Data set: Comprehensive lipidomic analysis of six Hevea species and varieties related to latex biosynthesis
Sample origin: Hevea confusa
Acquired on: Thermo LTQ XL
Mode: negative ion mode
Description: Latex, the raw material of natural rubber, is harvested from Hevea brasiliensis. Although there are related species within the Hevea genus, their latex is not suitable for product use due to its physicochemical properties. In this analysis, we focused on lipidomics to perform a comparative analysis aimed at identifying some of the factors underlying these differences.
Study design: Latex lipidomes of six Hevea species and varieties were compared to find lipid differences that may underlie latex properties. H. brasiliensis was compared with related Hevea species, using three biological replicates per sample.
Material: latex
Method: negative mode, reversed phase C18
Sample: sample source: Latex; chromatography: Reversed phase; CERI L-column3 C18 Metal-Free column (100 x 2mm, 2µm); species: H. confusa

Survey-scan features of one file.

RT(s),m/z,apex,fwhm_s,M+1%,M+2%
955,857.5,4.8e3,9,-,-
956,805.2,3.3e3,68,-,-
958,485.3,3.3e3,15,-,-
964,693.4,5.7e3,18,57,-
968,1146.0,2.5e3,74,-,-
970,250.2,3.1e3,30,-,-
971,501.1,1.1e4,170,-,-
973,1013.6,3.3e3,12,62,-
973,715.2,2.2e3,8,-,-
973,517.1,2.8e3,37,-,-
974,642.1,3.7e3,83,-,-
975,1262.7,2.8e3,10,-,-
976,295.0,2.3e3,16,-,-
980,643.4,4.9e3,25,-,-
980,758.5,4.5e3,21,-,-
980,250.2,3.2e3,16,-,-
980,638.2,2.4e3,19,-,-
984,723.5,6.0e3,18,-,-
984,1135.7,4.3e3,15,-,-
987,791.5,1.5e4,21,48,-
987,715.2,3.0e3,17,-,-
991,249.1,1.5e4,112,-,-
991,593.2,9.6e3,190,-,-
991,1136.7,2.4e3,10,-,-
998,833.5,4.2e4,14,53,14
1007,233.2,6.7e3,91,-,-
1007,669.4,4.5e3,26,-,-
1007,831.4,2.7e3,22,-,-
1012,695.5,6.2e4,23,41,9
1012,763.5,8.9e3,20,-,-
1012,859.5,4.8e3,12,-,-
1014,791.5,7.3e3,14,-,-
1014,780.4,5.5e3,28,-,-
1015,790.2,5.9e3,80,-,-
1015,685.2,3.9e3,177,-,-
1017,383.4,1.3e4,17,-,-
1017,764.5,3.9e3,21,-,-
1024,585.3,1.7e4,16,-,-
1024,1015.6,6.1e3,12,-,-
1024,1146.0,3.0e3,205,-,-
1032,793.5,1.1e4,11,54,-
1032,767.5,8.7e3,16,35,-
1034,645.4,4.2e3,23,-,-
1034,725.5,3.9e3,19,-,-
1036,915.6,9.6e3,13,-,-
1036,1227.7,7.1e3,15,85,-
1039,1254.8,1.1e4,19,83,-
1039,1191.8,5.0e3,27,77,-
1043,961.6,1.8e4,15,68,-
1043,790.2,4.5e3,38,-,-
1051,642.1,2.5e3,34,-,-
1055,671.5,3.9e4,25,41,-
1055,987.6,2.3e4,17,64,-
1055,1055.6,2.5e3,21,-,-
1064,249.1,1.5e4,116,-,-
1064,786.6,9.5e3,21,-,-
1064,233.1,6.2e3,29,-,-
1064,790.2,5.9e3,38,-,-
1068,697.5,9.3e4,25,38,11
1068,765.5,1.5e4,21,43,-
1068,793.5,9.5e3,17,-,-
1068,782.5,7.1e3,25,-,-
1068,803.6,6.8e3,17,-,-
1068,756.4,3.4e3,21,-,-
1076,861.5,1.7e4,25,51,-
1076,485.3,4.0e3,133,-,-
1076,769.5,3.9e3,24,-,-
1080,880.4,2.3e3,66,-,-
1084,250.1,2.9e3,52,-,-
1089,756.5,2.8e3,21,-,-
1092,501.1,9.8e3,19,-,-
1093,642.1,2.7e3,23,-,-
1097,702.5,3.7e3,10,-,-
1100,963.6,9.0e3,15,60,-
1107,795.6,9.7e3,24,-,-
1107,1173.8,8.4e3,17,107,-
1107,233.2,6.3e3,72,-,-
1112,411.4,1.6e3,24,-,-
1116,673.5,2.0e4,25,-,-
1116,741.5,4.4e3,29,-,-
1120,1057.6,7.8e3,25,63,-
1120,758.4,2.9e3,25,-,-
1124,1175.8,8.4e4,16,77,-
1124,1221.8,7.4e4,16,72,-
1124,989.6,4.4e4,20,55,17
1124,1238.8,3.0e4,16,75,-
1124,1211.8,2.4e4,16,83,-
1124,979.6,6.7e3,20,44,-
1124,1006.6,6.5e3,20,68,-
1132,762.5,3.8e3,47,-,-
1136,699.5,8.3e4,34,38,10
1136,767.5,1.5e4,29,32,-
1136,784.5,6.9e3,25,-,-
1136,797.5,3.1e3,16,-,-
1136,882.2,3.0e3,83,-,-
1136,819.4,2.8e3,25,-,-
1140,695.5,3.3e3,20,-,-
1149,814.6,3.6e3,22,-,-
1149,1262.7,2.4e3,24,-,-
1165,543.1,6.9e3,82,-,-
1165,673.5,3.8e3,45,-,-
1168,767.5,4.6e3,26,-,-
1171,667.5,2.9e3,16,-,-
1171,250.2,2.6e3,44,-,-
1179,991.7,3.6e4,15,47,15
1179,485.3,3.8e3,89,-,-
1179,642.1,3.0e3,137,-,-
1187,797.6,5.5e3,12,-,-
1192,701.5,4.1e4,26,46,-
1192,769.5,6.4e3,19,60,-
1192,786.5,3.9e3,15,-,-
1195,860.6,6.7e3,16,67,-
1195,697.5,4.4e3,62,-,-
1195,764.5,3.4e3,11,-,-
1195,759.5,2.4e3,10,-,-
1199,850.6,3.1e3,19,-,-
1207,249.1,1.5e4,57,16,-
1214,233.2,5.9e3,87,-,-
1214,295.0,2.4e3,25,-,-
1215,425.1,4.8e3,125,-,-
1215,727.5,3.1e3,21,-,-
1229,543.0,4.0e3,26,-,-
1229,1262.7,2.5e3,32,-,-
1232,249.1,1.6e4,9,-,-
1232,874.7,6.1e3,14,-,-
1235,697.4,3.4e3,15,-,-
1235,791.2,3.2e3,92,-,-
1239,1146.0,3.0e3,145,-,-
1241,685.2,4.2e3,51,-,-
1245,695.5,4.8e3,12,-,-
1247,715.2,3.6e3,57,-,-
1253,502.1,4.1e3,300,-,-
1253,695.6,3.5e3,25,-,-
1258,295.0,2.8e3,56,-,-
1264,878.6,8.9e3,18,72,-
1268,888.7,2.0e4,18,56,-
1268,905.7,1.3e4,18,-,-
1268,842.7,7.2e3,16,-,-
1268,956.7,3.9e3,16,-,-
1268,697.4,3.2e3,25,-,-
1277,594.2,4.6e3,40,-,-
1279,233.2,6.4e3,83,-,-
1283,729.5,2.3e3,23,-,-
1285,737.6,4.7e3,20,-,-
1287,543.1,5.3e3,321,-,-
1288,517.1,3.0e3,91,-,-
1288,219.8,1.9e3,36,-,-
1290,870.7,5.2e3,13,58,-
1297,791.2,3.5e3,50,-,-
1300,486.2,1.8e3,28,-,-
1303,902.7,5.6e3,17,-,-
1305,892.7,3.6e3,9,-,-
1312,501.1,1.1e4,532,-,-
1327,485.3,5.6e3,189,-,-
1333,680.6,6.4e3,13,-,-
1333,916.7,5.7e3,15,-,-
1337,1077.3,2.0e3,17,-,-
1343,924.7,1.3e4,14,62,-
1345,941.7,4.1e3,11,-,-
1345,486.3,3.3e3,13,-,-
1345,1262.7,2.7e3,42,-,-
1346,701.5,2.8e3,16,-,-
1348,765.6,5.1e3,14,-,-
1348,715.2,2.9e3,74,-,-
1348,914.7,2.8e3,9,-,-
1349,911.7,3.3e3,11,-,-
1362,682.6,8.9e3,16,-,-
1362,745.6,8.5e3,11,-,-
1362,718.6,8.0e3,16,-,-
1366,728.6,7.3e3,11,59,-
1369,425.1,4.9e3,88,-,-
1369,729.2,1.8e3,19,-,-
1378,883.7,3.8e4,17,68,14
1378,900.7,1.5e4,17,49,-
1378,873.6,1.4e4,17,58,-
1382,503.1,2.9e3,72,-,-
1382,697.4,2.1e3,50,-,-
1390,926.7,1.2e4,18,-,-
1390,1053.8,9.8e3,15,-,-
1393,1223.8,5.0e3,18,-,-
1393,642.1,2.0e3,51,-,-
1400,1249.9,8.7e3,16,83,-
1409,486.3,2.9e3,55,-,-
1417,859.7,3.5e4,15,58,14
1417,849.6,1.3e4,15,-,-
1421,876.7,1.1e4,32,45,-
1421,1029.8,1.1e4,21,41,-
1421,1122.3,2.9e3,400,-,-
1421,807.2,2.2e3,20,-,-
1425,885.7,5.1e4,17,62,22
1425,875.7,1.2e4,17,-,-
1425,902.7,5.9e3,17,-,-
1425,715.2,3.6e3,49,-,-
1429,1055.8,1.9e4,17,73,-
1429,1225.9,8.1e3,16,52,-
1433,806.2,8.1e3,219,-,-
1437,928.7,2.4e4,21,50,-
1437,945.7,7.8e3,16,-,-
1441,1251.9,1.7e4,21,68,-
1441,1242.8,4.0e3,25,-,-
1441,250.2,2.3e3,37,-,-
1445,1268.9,2.9e3,21,-,-
1454,502.1,5.2e3,95,-,-
1461,249.1,1.6e4,263,-,-
1461,1031.8,1.2e4,19,74,-
1461,1001.3,4.2e3,95,-,-
1461,1146.0,2.8e3,79,-,-
1464,295.0,2.5e3,19,-,-
1472,887.7,9.9e4,17,59,-
1472,877.7,3.2e4,17,70,27
1472,1057.8,2.5e4,20,54,23
1472,904.7,8.5e3,12,-,-
1476,1227.9,9.7e3,21,80,28
1476,1244.9,6.6e3,17,-,-
1481,1253.9,2.6e4,21,76,-
1481,1002.3,4.5e3,183,-,-
1485,485.3,7.6e3,114,27,-
1485,1078.3,3.0e3,44,-,-
1489,1106.1,3.5e3,1009,-,-
1500,1033.8,1.0e4,20,54,-
1500,641.1,5.8e3,113,-,-
1504,638.2,2.9e3,43,-,-
1508,1059.8,1.7e4,21,73,-
1513,1229.9,8.3e3,12,-,-
1513,715.2,3.7e3,120,-,-
1517,1245.9,4.0e3,16,108,-
1521,1255.9,2.1e4,16,67,-
1521,1272.9,5.8e3,16,-,-
1525,1089.8,4.5e3,14,-,-
1529,1230.9,4.8e3,33,-,-
1532,807.2,2.9e3,100,-,-
1535,485.3,6.5e3,41,-,-
1539,1035.8,6.3e3,13,-,-
1541,233.2,6.7e3,299,-,-
1541,1146.0,2.7e3,93,-,-
1545,249.1,1.5e4,69,-,-
1545,1061.8,7.3e3,21,65,-
1549,261.9,3.2e3,36,-,-
1549,219.8,2.4e3,33,-,-
1558,1257.9,8.7e3,26,105,-
1558,250.1,4.2e3,62,-,-
1561,1091.8,6.2e3,15,-,-
1565,748.6,2.0e4,15,59,-
1565,295.0,3.0e3,47,-,-
1569,882.2,7.6e3,180,-,-
1573,593.2,1.4e4,515,-,-
1588,1571.2,4.4e3,9,-,-
1588,219.9,2.3e3,104,-,-
1593,714.2,1.3e4,369,-,-
1597,1093.9,4.6e3,19,-,-
1605,685.2,5.6e3,251,-,-
1605,852.2,2.3e3,63,-,-
1609,637.1,8.6e3,141,40,-
1614,1262.7,2.5e3,225,-,-
1618,686.2,2.0e3,34,-,-
1631,1001.3,7.5e3,50,-,-
1647,1379.9,4.4e3,33,-,-
1656,1320.0,4.6e3,16,-,-
1664,501.1,1.0e4,46,-,-
1664,1190.6,2.1e3,48,-,-
1672,1262.7,2.6e3,50,-,-
1680,1518.1,4.6e3,29,-,-
1689,789.2,3.3e4,524,-,-
1711,485.3,1.1e4,161,-,-
1711,807.2,4.1e3,244,-,-
1719,517.1,4.3e3,235,-,-
1719,729.2,2.5e3,30,-,-
1719,792.2,2.4e3,100,-,-
1727,638.2,2.9e3,35,-,-
1735,686.2,3.1e3,128,-,-
1739,805.2,2.1e4,410,-,-
1739,1064.3,2.6e3,67,-,-
1743,714.2,1.7e4,233,-,-
1743,249.1,1.7e4,171,18,-
1743,261.9,2.7e3,25,-,-
1748,1146.0,2.7e3,108,-,-
1748,397.1,1.9e3,33,-,-
1752,593.2,2.0e4,200,-,-
1752,305.1,2.8e3,87,-,-
1756,485.3,1.5e4,129,-,-
1756,250.2,2.9e3,40,-,-
1756,263.9,2.5e3,36,-,-
1756,219.9,2.1e3,53,-,-
1760,531.0,3.6e3,79,-,-
1760,852.2,2.2e3,32,-,-
1760,712.2,2.0e3,53,-,-
1760,1094.3,1.7e3,44,-,-
1775,517.1,4.8e3,117,-,-
1775,988.2,2.2e3,48,-,-
1779,594.2,7.3e3,451,-,-
1779,261.9,3.6e3,88,-,-
1779,792.2,2.3e3,52,-,-
1784,1262.7,2.1e3,53,-,-
1788,806.2,9.8e3,327,-,-
1788,1106.1,3.1e3,149,-,-
1792,713.2,3.5e4,449,-,-
1792,883.2,4.4e3,152,-,-
1792,1122.3,2.7e3,136,-,-
1796,249.1,1.5e4,103,-,-
1796,1001.3,1.1e4,196,66,-
1796,715.2,4.6e3,196,-,-
1796,1064.2,3.2e3,52,-,-
1796,226.9,2.8e3,80,-,-
1800,233.2,6.4e3,93,-,-
1804,926.2,5.0e3,108,-,-
1804,425.1,4.7e3,178,-,-
1813,581.0,2.8e3,20,-,-
1816,789.2,3.8e4,96,-,-
1816,637.1,7.6e3,120,44,-
1816,925.2,7.3e3,147,-,-
1816,263.9,3.4e3,43,-,-
1816,686.2,3.3e3,75,-,-
1820,250.2,2.4e3,56,-,-
1828,791.2,7.2e3,21,-,-
1832,883.2,3.7e3,53,-,-
1832,1003.3,3.7e3,97,-,-
1839,501.1,1.7e4,200,28,17
1843,685.2,6.0e3,52,-,-
1843,1190.6,2.1e3,41,-,-
1848,1078.3,3.9e3,348,-,-
1852,881.2,1.9e4,288,60,-
1855,790.2,1.9e4,377,26,-
1855,729.2,2.7e3,35,-,-
1859,944.2,3.4e3,199,-,-
1863,1077.3,5.5e3,258,-,-
1876,543.1,3.9e3,127,-,-
1877,384.9,4.1e3,17,-,-
1877,314.9,2.7e3,11,-,-
1878,333.9,2.9e3,9,-,-
1880,316.9,6.8e3,26,-,-
1881,1262.7,2.1e3,18,-,-
1883,249.1,1.3e4,19,-,-
1892,229.9,2.8e3,4,-,-
1892,249.1,1.3e4,8,-,-
1893,1146.0,2.8e3,19,-,-
1895,1122.3,2.8e3,80,-,-
1896,594.2,2.7e3,10,-,-
1897,790.2,4.2e3,17,-,-
1897,881.2,3.3e3,21,-,-
1898,316.9,4.0e3,10,-,-
1900,249.1,1.4e4,24,18,-
1900,880.4,1.9e3,6,-,-
1902,1146.0,2.5e3,13,-,-
1904,425.1,3.1e3,6,-,-
1910,637.2,2.9e3,6,-,-
1914,502.1,3.1e3,10,-,-
1919,642.1,2.7e3,29,-,-
1921,699.5,2.8e3,9,-,-
1922,425.1,3.3e3,6,-,-
1923,249.1,1.5e4,8,13,-
1924,594.2,1.8e3,6,-,-
1926,1262.7,2.5e3,17,-,-
1927,249.1,1.4e4,5,-,-
1929,1146.0,2.5e3,35,-,-
1930,502.1,2.8e3,8,-,-
1931,425.1,2.0e3,7,-,-
1932,1129.3,7.6e3,81,-,-
1933,543.1,5.5e3,40,-,-
1934,1106.1,3.3e3,106,-,-
1938,249.1,1.6e4,28,-,-
1938,217.0,1.3e3,6,-,-
1941,304.9,4.3e3,13,-,-
1943,641.1,8.7e3,60,-,-
1943,880.4,2.0e3,7,-,-
1945,1190.6,2.0e3,9,-,-
1945,697.5,2.3e3,8,-,-
1949,425.1,2.0e3,18,-,-
1955,250.2,2.5e3,25,-,-
1957,243.0,2.6e3,7,-,-
1960,1146.0,2.7e3,4,-,-
1964,1146.0,2.0e3,5,-,-
1965,216.9,1.4e3,7,-,-
1966,233.1,5.6e3,11,-,-
1966,641.1,9.5e3,29,-,-
1967,1190.6,2.6e3,9,-,-
1970,304.9,1.0e4,12,-,-
1971,1122.3,2.9e3,54,-,-
1971,214.9,2.3e3,14,-,-
1971,543.1,6.9e3,67,-,-
1973,1146.0,2.1e3,5,-,-
1975,249.1,1.3e4,17,13,-
1979,249.1,1.3e4,23,-,-
1980,233.2,6.1e3,12,-,-
1984,641.1,9.7e3,13,-,-
1987,233.2,5.9e3,16,-,-
1988,1146.0,2.3e3,17,-,-
1988,1262.7,1.9e3,14,-,-
2001,1122.3,3.3e3,45,-,-
2002,233.2,7.0e3,30,-,-
2003,249.1,1.3e4,6,-,-
2005,543.1,5.6e3,8,48,-
2007,249.1,1.3e4,12,-,-
2011,214.9,2.0e3,13,-,-
2018,543.1,5.8e3,9,-,-
2022,1146.0,2.9e3,44,-,-
2027,249.1,1.5e4,12,-,-
2033,544.1,3.1e3,10,-,-
2033,250.1,1.8e3,9,-,-
2037,249.1,1.5e4,20,-,-
2037,543.1,7.5e3,30,-,-
